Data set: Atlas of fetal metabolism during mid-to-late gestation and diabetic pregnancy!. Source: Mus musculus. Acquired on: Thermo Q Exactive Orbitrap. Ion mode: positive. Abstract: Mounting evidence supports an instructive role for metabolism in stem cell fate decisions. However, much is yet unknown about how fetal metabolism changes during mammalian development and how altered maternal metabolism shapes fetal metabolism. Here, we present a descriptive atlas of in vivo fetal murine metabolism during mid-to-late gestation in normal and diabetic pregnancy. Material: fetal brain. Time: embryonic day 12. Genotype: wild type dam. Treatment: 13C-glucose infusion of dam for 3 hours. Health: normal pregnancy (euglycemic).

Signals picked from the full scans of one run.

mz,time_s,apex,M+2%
508.3017,575,3.2e4,-
159.0397,575,3.1e4,-
828.2555,575,3.0e4,-
280.1133,575,2.8e4,-
589.0083,575,2.5e4,-
246.1330,575,2.5e4,-
621.9443,575,2.1e4,-
590.9870,575,1.8e4,-
427.0517,575,1.8e4,-
912.0016,575,1.7e4,-
426.0480,575,1.6e4,-
310.0859,575,1.4e4,-
152.0562,575,1.3e4,-
362.1186,575,1.3e4,-
290.0716,575,1.3e4,-
189.1482,575,1.2e4,-
166.0861,575,1.2e4,-
330.2015,575,1.2e4,-
126.9990,575,1.2e4,-
182.0235,575,1.1e4,-
647.9341,575,1.1e4,-
201.1120,575,1.1e4,-
417.1603,575,1.0e4,-
318.1539,575,1.0e4,-
157.1222,575,9.3e3,-
229.1990,575,9.0e3,-
185.1169,575,8.9e3,-
392.2866,575,7.6e3,-
212.0109,579,1.9e5,-
278.0629,579,1.8e5,12
261.0364,579,1.2e5,-
621.4429,579,1.1e5,-
136.0616,579,1.1e5,-
710.2196,579,7.7e4,-
586.9751,579,6.6e4,-
319.1128,579,6.2e4,-
184.0055,579,5.6e4,-
621.0666,579,4.2e4,-
567.9682,579,3.4e4,-
750.0676,579,2.6e4,-
576.0136,579,2.5e4,-
199.0324,579,2.1e4,-
145.0969,579,2.0e4,-
993.5056,579,1.4e4,-
195.9768,579,1.3e4,-
224.1278,579,1.2e4,-
160.1330,579,1.1e4,-
200.1280,579,1.1e4,-
338.0410,579,1.0e4,-
264.1588,579,9.0e3,-
153.1271,579,8.4e3,-
242.6414,582,1.4e5,-
621.3175,582,9.9e4,-
551.9511,582,5.6e4,20
710.5061,582,4.2e4,-
225.0155,582,4.1e4,-
621.8184,582,3.5e4,-
709.6467,582,3.4e4,-
281.0730,582,2.5e4,-
372.5438,582,2.2e4,-
752.1314,582,1.6e4,-
567.9296,582,1.4e4,-
484.2750,582,1.3e4,-
768.0307,582,1.3e4,-
218.1383,582,9.2e3,-
198.1232,582,8.4e3,-
277.1023,585,1.9e5,9
212.0622,585,1.3e5,-
744.0809,585,5.9e4,-
828.4222,585,2.5e4,-
649.9295,585,2.3e4,-
719.0892,585,1.7e4,-
258.6622,585,1.5e4,-
462.1933,585,1.4e4,-
545.9567,585,1.2e4,-
351.0676,585,1.1e4,-
685.1775,585,1.1e4,-
104.0732,585,1.1e4,-
370.2329,585,1.0e4,-
245.0776,585,7.1e3,-
276.1547,588,2.1e5,-
529.9859,588,8.6e4,-
290.1450,588,5.2e4,-
265.0554,588,4.2e4,-
247.0932,588,2.8e4,-
221.1487,588,2.7e4,-
386.2306,588,1.7e4,-
280.1619,588,1.3e4,-
134.0810,588,9.5e3,-
131.1178,592,2.0e5,22
350.1547,592,8.8e4,-
257.1525,592,2.7e4,-
655.1683,592,2.5e4,-
240.9246,592,1.4e4,-
340.0271,592,1.3e4,-
151.0864,592,9.4e3,-
475.2022,595,1.1e5,-
336.1391,595,8.7e4,-
142.9479,595,6.1e4,-
488.1628,595,5.5e4,-
